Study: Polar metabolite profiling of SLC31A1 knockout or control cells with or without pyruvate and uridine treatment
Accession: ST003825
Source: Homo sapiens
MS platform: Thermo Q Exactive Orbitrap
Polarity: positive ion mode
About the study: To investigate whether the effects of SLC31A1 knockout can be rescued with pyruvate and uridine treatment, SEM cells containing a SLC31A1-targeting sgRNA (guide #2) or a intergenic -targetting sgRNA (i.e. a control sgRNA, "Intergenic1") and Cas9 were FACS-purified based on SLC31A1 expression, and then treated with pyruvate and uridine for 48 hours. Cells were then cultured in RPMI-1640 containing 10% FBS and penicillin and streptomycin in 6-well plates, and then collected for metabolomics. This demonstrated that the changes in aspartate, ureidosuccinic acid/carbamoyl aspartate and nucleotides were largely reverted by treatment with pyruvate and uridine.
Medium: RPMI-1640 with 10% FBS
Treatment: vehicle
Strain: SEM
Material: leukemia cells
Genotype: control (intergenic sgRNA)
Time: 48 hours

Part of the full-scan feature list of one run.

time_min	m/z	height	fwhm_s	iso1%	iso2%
7.22	462.160	9.7e4	24	-	-
7.22	179.081	8.4e4	40	-	-
7.22	198.149	4.7e4	28	-	-
7.22	87.044	4.4e4	15	-	-
7.24	555.110	2.3e5	19	26	-
7.24	301.031	1.1e5	33	-	-
7.24	389.030	1.1e5	30	-	-
7.24	169.061	1.0e5	33	-	-
7.24	399.069	9.2e4	16	-	-
7.24	453.173	7.4e4	12	-	-
7.24	243.050	5.9e4	15	-	-
7.24	91.054	5.1e4	13	-	-
7.24	452.321	4.5e4	12	-	-
7.27	347.096	3.3e5	73	16	-
7.27	147.044	3.1e5	16	-	-
7.27	118.065	1.1e5	12	-	-
7.27	233.135	7.4e4	15	-	-
7.27	235.100	5.1e4	49	-	-
7.27	496.147	5.0e4	19	-	-
7.27	232.101	4.8e4	9	-	-
7.27	121.063	4.3e4	9	-	-
7.27	115.050	3.9e4	22	-	-
7.29	187.071	3.6e5	30	-	-
7.29	119.049	3.6e5	13	-	-
7.29	230.066	2.7e5	52	-	-
7.29	428.092	1.7e5	22	-	-
7.29	85.028	1.2e5	61	-	-
7.29	144.096	1.1e5	15	-	-
7.29	144.029	9.5e4	40	-	-
7.29	366.051	7.6e4	27	-	-
7.29	160.097	6.1e4	31	-	-
7.29	129.092	6.1e4	9	-	-
7.29	374.106	5.6e4	27	-	-
7.29	329.004	5.5e4	39	-	-
7.29	703.005	5.3e4	19	-	-
7.29	194.113	5.1e4	15	-	-
7.32	190.035	3.9e5	64	-	-
7.32	156.075	3.8e5	15	-	-
7.32	150.076	3.4e5	22	-	-
7.32	189.123	2.0e5	13	-	-
7.32	318.117	9.6e4	52	-	-
7.32	137.060	6.3e4	7	-	-
7.32	467.007	5.6e4	16	-	-
7.32	129.065	5.1e4	13	-	-
7.32	279.058	5.1e4	12	-	-
7.32	214.180	4.7e4	10	-	-
7.34	128.071	3.4e5	16	-	-
7.34	212.103	2.8e5	19	-	-
7.34	153.066	1.5e5	19	-	-
7.34	141.139	7.6e4	49	-	-
7.34	198.076	4.6e4	10	-	-
7.37	786.158	1.7e5	15	37	-
7.37	201.051	1.7e5	25	-	-
7.37	234.077	8.9e4	100	-	-
7.37	120.070	6.5e4	15	-	-
7.37	115.123	6.0e4	95	-	-
7.37	170.118	5.7e4	33	-	-
7.37	84.064	5.0e4	11	-	-
7.37	199.060	4.9e4	21	-	-
7.37	142.123	4.6e4	15	-	-
7.39	229.154	1.1e5	18	-	-
7.39	170.045	5.9e4	43	-	-
7.39	170.081	4.7e4	24	-	-
7.39	274.274	4.5e4	16	-	-
7.42	170.129	2.2e5	33	-	-
7.42	227.183	5.6e4	16	-	-
7.42	415.008	4.1e4	11	-	-
7.44	233.113	1.4e5	42	-	-
7.44	333.128	1.4e5	76	-	-
7.44	182.165	1.1e5	125	-	-
7.44	482.149	5.3e4	33	-	-
7.44	287.087	5.3e4	21	-	-
7.44	212.165	3.9e4	18	-	-
7.49	379.086	9.5e4	24	-	-
7.49	344.096	8.8e4	66	-	-
7.49	286.054	8.6e4	21	-	-
7.49	246.001	6.8e4	36	-	-
7.49	218.085	6.0e4	18	-	-
7.49	158.081	4.4e4	9	-	-
7.49	240.142	3.8e4	11	-	-
7.52	302.086	1.4e5	45	-	-
7.52	191.102	1.1e5	34	-	-
7.52	295.113	3.8e4	9	-	-
7.54	327.102	1.5e5	45	-	-
7.54	120.070	6.3e4	15	-	-
7.54	303.118	3.7e4	11	-	-
7.54	340.122	3.6e4	12	-	-
7.57	194.117	1.8e5	115	-	-
7.57	164.067	1.7e5	36	-	-
7.57	206.066	1.6e5	63	-	-
7.57	89.034	1.1e5	23	-	-
7.57	236.014	9.9e4	29	-	-
7.57	177.160	9.6e4	26	-	-
7.57	296.072	6.9e4	20	-	-
7.57	347.058	6.4e4	28	-	-
7.57	329.047	6.1e4	23	-	-
7.57	162.119	5.4e4	9	-	-
7.57	198.076	4.8e4	11	-	-
7.59	123.040	1.4e5	33	-	-
7.59	385.073	1.4e5	35	-	-
7.59	261.108	9.8e4	87	-	-
7.59	413.067	8.9e4	29	-	-
7.59	308.097	7.0e4	33	-	-
7.59	431.077	5.3e4	21	-	-
7.59	279.058	4.9e4	9	-	-
7.59	120.062	4.8e4	15	-	-
7.62	230.113	3.0e5	17	-	-
7.62	165.066	5.6e4	9	-	-
7.62	469.094	5.1e4	17	-	-
7.62	256.175	4.5e4	15	-	-
7.62	227.066	4.3e4	21	-	-
7.62	79.029	4.2e4	12	-	-
7.62	307.113	4.1e4	15	-	-
7.64	205.191	1.6e5	96	-	-
7.64	319.112	8.1e4	51	-	-
7.64	318.128	8.0e4	12	-	-
7.64	443.078	6.0e4	20	-	-
7.64	120.070	5.7e4	18	-	-
7.67	351.042	3.5e5	11	-	-
7.67	229.082	2.2e5	48	-	-
7.67	447.111	1.4e5	37	-	-
7.67	390.102	1.1e5	51	-	-
7.67	277.089	1.0e5	15	-	-
7.67	212.055	9.8e4	31	-	-
7.67	144.102	8.0e4	15	-	-
7.67	367.016	6.6e4	9	-	-
7.67	205.082	6.1e4	18	-	-
7.67	150.055	5.3e4	40	-	-
7.72	162.076	2.6e5	64	-	-
7.72	403.084	1.6e5	66	-	-
7.72	510.145	7.9e4	29	-	-
7.72	448.118	7.0e4	12	-	-
7.72	157.049	6.1e4	19	-	-
7.72	435.092	5.3e4	7	-	-
7.74	246.097	2.9e5	24	-	-
7.74	391.086	2.5e5	54	20	-
7.74	168.077	1.5e5	16	-	-
7.74	292.083	9.1e4	15	-	-
7.77	256.045	7.7e4	15	-	-
7.77	457.075	4.9e4	11	-	-
7.77	389.068	4.9e4	24	-	-
7.79	372.091	4.3e4	12	-	-
7.82	359.038	2.6e5	9	-	-
7.82	354.082	2.3e5	9	-	-
7.82	213.123	2.0e5	18	-	-
7.82	243.097	1.8e5	16	-	-
7.82	244.129	1.4e5	13	-	-
7.82	349.087	8.6e4	24	-	-
7.82	250.988	7.6e4	93	-	-
7.82	209.003	7.3e4	7	-	-
7.82	394.104	7.3e4	9	-	-
7.82	358.042	6.1e4	6	-	-
7.82	419.079	5.2e4	13	-	-
7.84	403.097	2.8e5	37	21	-
7.84	307.065	2.5e5	58	-	-
7.84	160.024	1.9e5	33	-	-
7.84	316.063	1.3e5	61	-	-
7.84	151.029	1.2e5	33	-	-
7.84	217.071	1.0e5	40	-	-
7.84	528.100	9.1e4	6	-	-
7.84	294.118	8.6e4	24	-	-
7.84	384.091	8.3e4	10	-	-
7.84	121.040	8.3e4	12	-	-
7.84	130.086	8.2e4	18	-	-
7.84	370.133	6.9e4	67	-	-
7.84	184.181	6.5e4	69	-	-
7.84	171.040	5.9e4	16	-	-
7.84	360.091	5.6e4	27	-	-
7.84	237.108	5.3e4	10	-	-
7.84	258.097	4.8e4	24	-	-
7.87	331.043	2.6e5	13	-	-
7.87	195.061	2.3e5	48	-	-
7.87	178.123	1.3e5	30	-	-
7.87	163.071	1.1e5	18	-	-
7.87	322.112	9.3e4	46	-	-
7.87	584.144	7.8e4	9	-	-
7.87	161.165	7.2e4	31	-	-
7.87	760.576	6.6e4	16	-	-
7.87	281.105	5.1e4	10	-	-
7.87	459.070	4.7e4	15	-	-
7.87	456.070	4.5e4	6	-	-
7.89	149.027	3.9e5	10	-	-
7.89	385.127	3.4e5	13	-	-
7.89	172.060	3.4e5	39	-	-
7.89	216.050	2.8e5	19	-	-
7.89	192.039	2.8e5	24	-	-
7.89	326.088	2.4e5	12	-	-
7.89	430.090	2.3e5	61	-	-
7.89	221.065	1.8e5	18	-	-
7.89	500.105	1.4e5	13	-	-
7.89	329.086	9.7e4	40	-	-
7.89	221.085	7.4e4	45	-	-
7.89	159.186	7.2e4	87	-	-
7.89	306.129	7.1e4	12	-	-
7.89	175.071	6.0e4	12	-	-
7.89	348.127	5.1e4	12	-	-
7.92	196.060	1.6e5	33	-	-
7.92	333.059	1.3e5	15	-	-
7.92	178.035	1.2e5	43	-	-
7.92	502.121	1.1e5	10	-	-
7.92	154.044	8.9e4	18	-	-
7.92	332.061	8.7e4	12	-	-
7.92	336.128	7.0e4	33	-	-
7.92	165.051	5.9e4	10	-	-
7.94	247.129	2.1e5	18	-	-
7.94	139.039	1.2e5	40	-	-
7.94	302.052	1.2e5	10	-	-
7.94	319.022	9.0e4	9	-	-
7.94	305.001	7.9e4	13	-	-
7.94	400.123	7.6e4	6	-	-
7.94	287.087	7.1e4	25	-	-
7.94	168.085	5.9e4	12	-	-
7.97	363.091	3.1e5	21	31	-
7.97	271.092	2.3e5	24	-	-
7.97	213.098	2.2e5	51	-	-
7.97	297.097	1.3e5	7	-	-
7.97	471.112	1.2e5	10	-	-
7.97	264.107	1.1e5	46	-	-
7.97	199.071	9.9e4	34	-	-
7.97	140.071	9.1e4	15	-	-
7.97	231.050	8.4e4	10	-	-
7.97	356.107	7.7e4	16	-	-
7.97	378.101	7.7e4	45	-	-
7.97	446.149	7.3e4	7	-	-
7.97	329.004	6.2e4	48	-	-
7.97	343.112	6.1e4	33	-	-
7.99	192.041	3.8e5	24	-	-
7.99	810.127	3.3e5	15	38	-
7.99	180.087	1.7e5	13	-	-
7.99	344.089	1.2e5	9	-	-
7.99	191.981	1.2e5	18	-	-
7.99	413.063	9.3e4	12	-	-
7.99	393.049	9.1e4	6	-	-
7.99	143.045	8.8e4	39	-	-
7.99	376.133	8.8e4	64	-	-
7.99	127.050	8.6e4	40	-	-
7.99	349.075	6.6e4	9	-	-
7.99	460.203	5.9e4	64	-	-
8.02	340.046	3.8e5	9	-	-
8.02	719.053	3.0e5	9	-	-
8.02	173.021	2.7e5	13	-	-
8.02	366.114	2.4e5	12	-	-
8.02	336.052	2.4e5	9	-	-
8.02	446.052	2.3e5	9	-	-
8.02	444.055	2.2e5	9	-	-
8.02	342.043	1.8e5	9	-	-
8.02	499.056	1.8e5	9	-	-
8.02	179.040	1.6e5	7	-	-
8.02	707.070	1.6e5	9	-	-
8.02	494.150	1.5e5	19	-	-
8.02	448.049	1.4e5	7	-	-
8.02	177.043	1.4e5	7	-	-
8.02	602.155	1.3e5	28	-	-
8.02	497.059	1.2e5	6	-	-
8.02	287.076	1.2e5	16	-	-
8.02	285.046	1.1e5	7	-	-
8.02	285.013	1.1e5	10	-	-
8.02	297.068	9.8e4	22	-	-
8.02	129.066	9.7e4	31	-	-
8.02	290.086	9.3e4	54	-	-
8.02	554.131	9.3e4	18	-	-
8.02	181.061	6.2e4	19	-	-
8.04	178.071	3.9e5	33	-	-
8.04	258.061	2.3e5	51	-	-
8.04	167.034	2.2e5	33	-	-
8.04	174.076	2.1e5	39	-	-
8.04	160.060	2.0e5	30	-	-
8.04	98.984	1.7e5	13	-	-
8.04	359.107	1.5e5	45	-	-
8.04	336.072	1.5e5	21	-	-
8.04	245.113	1.5e5	25	-	-
8.04	214.091	1.4e5	85	-	-
8.04	501.053	1.3e5	7	-	-
8.04	721.050	1.2e5	6	-	-
8.04	335.096	1.1e5	48	-	-
8.04	158.045	9.6e4	39	-	-
8.04	582.127	8.9e4	27	-	-
8.04	205.068	8.7e4	10	-	-
8.04	291.118	7.4e4	45	-	-
8.04	277.090	7.1e4	21	-	-
8.04	140.011	6.9e4	9	-	-
8.04	113.023	6.1e4	15	-	-
8.04	230.186	5.7e4	6	-	-
8.07	210.061	3.6e5	24	-	-
8.07	291.051	2.9e5	15	-	-
8.07	410.071	2.7e5	13	-	-
8.07	246.061	2.4e5	51	-	-
8.07	193.047	1.9e5	19	-	-
8.07	352.122	1.1e5	51	-	-
8.07	373.074	9.6e4	58	-	-
8.07	194.085	9.3e4	60	-	-
8.07	399.087	8.0e4	21	-	-
8.07	331.064	7.5e4	30	-	-
8.07	544.151	7.4e4	16	-	-
8.07	286.055	7.3e4	13	-	-
8.07	264.088	6.7e4	25	-	-
8.09	304.065	3.9e5	15	-	-
8.09	232.043	3.4e5	21	-	-
8.09	566.132	2.9e5	16	29	-
8.09	142.050	2.6e5	34	-	-
8.09	239.066	2.6e5	51	-	-
8.09	90.055	2.6e5	15	-	-
8.09	315.080	2.5e5	18	-	-
8.09	208.045	2.5e5	64	-	-
8.09	308.077	2.1e5	15	-	-
8.09	227.103	1.9e5	28	-	-
8.09	362.107	1.8e5	54	-	-
8.09	407.080	1.8e5	28	-	-
8.09	147.029	1.7e5	15	-	-
8.09	233.066	1.6e5	31	-	-
8.09	144.066	1.6e5	64	-	-
8.09	482.094	1.5e5	12	-	-
8.09	334.112	1.4e5	37	-	-
8.09	301.052	1.4e5	63	-	-
8.09	200.055	1.3e5	52	-	-
8.09	305.097	1.2e5	51	-	-
8.09	572.143	8.5e4	22	-	-
8.09	317.085	8.4e4	34	-	-
8.09	168.011	8.1e4	13	-	-
8.09	261.071	8.0e4	25	-	-
8.09	409.075	8.0e4	6	-	-
8.09	140.034	7.9e4	27	-	-
8.09	358.054	7.4e4	18	-	-
8.09	211.071	7.3e4	22	-	-
8.09	194.102	7.3e4	34	-	-
8.09	304.113	7.3e4	39	-	-
8.09	182.045	5.9e4	40	-	-
8.09	274.080	5.4e4	16	-	-
8.12	216.087	3.1e5	22	-	-
8.12	190.071	3.1e5	39	-	-
8.12	260.076	3.1e5	48	-	-
8.12	218.066	3.0e5	27	-	-
8.12	192.060	2.6e5	15	-	-
8.12	258.080	2.5e5	34	-	-
8.12	294.100	2.2e5	36	-	-
8.12	209.077	2.2e5	33	-	-
8.12	208.081	2.2e5	33	-	-
8.12	214.032	2.0e5	25	-	-
8.12	259.092	1.9e5	24	-	-
8.12	185.044	1.8e5	34	-	-
8.12	333.080	1.7e5	25	-	-
8.12	146.045	1.6e5	37	-	-
8.12	264.071	1.6e5	37	-	-
8.12	313.033	1.4e5	16	-	-
8.12	192.062	1.4e5	7	-	-
8.12	176.055	1.3e5	24	-	-
8.12	291.081	1.2e5	28	-	-
8.12	377.117	1.2e5	82	-	-
8.12	374.106	9.8e4	57	-	-
8.12	144.029	9.1e4	12	-	-
8.12	271.043	9.1e4	19	-	-
8.12	188.055	8.7e4	63	-	-
8.12	345.041	8.6e4	13	-	-
8.12	246.001	7.2e4	18	-	-
8.12	338.071	7.1e4	9	-	-
8.12	257.066	6.9e4	15	-	-
8.12	305.086	6.1e4	10	-	-
8.12	442.118	6.0e4	15	-	-
8.12	212.055	5.4e4	33	-	-
8.14	380.117	1.9e5	45	-	-
8.14	408.112	1.7e5	43	-	-
8.14	124.039	1.4e5	28	-	-
8.14	405.112	1.0e5	31	-	-
8.14	317.047	9.6e4	17	-	-
8.14	355.063	9.2e4	51	-	-
8.14	227.066	8.6e4	54	-	-
8.14	267.090	7.1e4	25	-	-
8.14	316.101	7.1e4	73	-	-
8.14	157.049	6.3e4	19	-	-
8.14	127.039	6.0e4	31	-	-
8.14	368.117	6.0e4	13	-	-
8.17	263.087	2.2e5	19	-	-
8.17	106.086	1.8e5	25	-	-
8.17	319.123	1.1e5	12	-	-
8.17	285.071	9.4e4	72	-	-
8.17	284.097	8.7e4	42	-	-
8.17	356.107	6.5e4	14	-	-
8.19	166.090	1.7e5	22	-	-
8.19	273.058	1.6e5	19	-	-
8.19	303.068	1.5e5	27	-	-
8.19	203.056	1.3e5	18	-	-
8.19	361.074	1.1e5	21	-	-
8.19	146.081	1.1e5	81	-	-
8.19	236.014	7.0e4	28	-	-
8.19	516.119	6.5e4	16	-	-
8.19	251.051	6.4e4	17	-	-
8.19	389.069	5.3e4	22	-	-
8.22	238.092	3.1e5	21	-	-
8.22	666.129	2.5e5	11	-	-
8.22	148.097	1.3e5	34	-	-
8.22	279.090	8.3e4	43	-	-
8.22	329.097	7.2e4	18	-	-
8.22	294.118	6.4e4	17	-	-
8.22	354.101	6.2e4	20	-	-
8.22	233.113	5.4e4	15	-	-
8.24	302.097	3.2e5	18	-	-
8.24	366.138	1.4e5	81	-	-
8.24	123.989	1.4e5	15	-	-
8.24	270.108	9.1e4	27	-	-
8.24	170.045	8.4e4	24	-	-
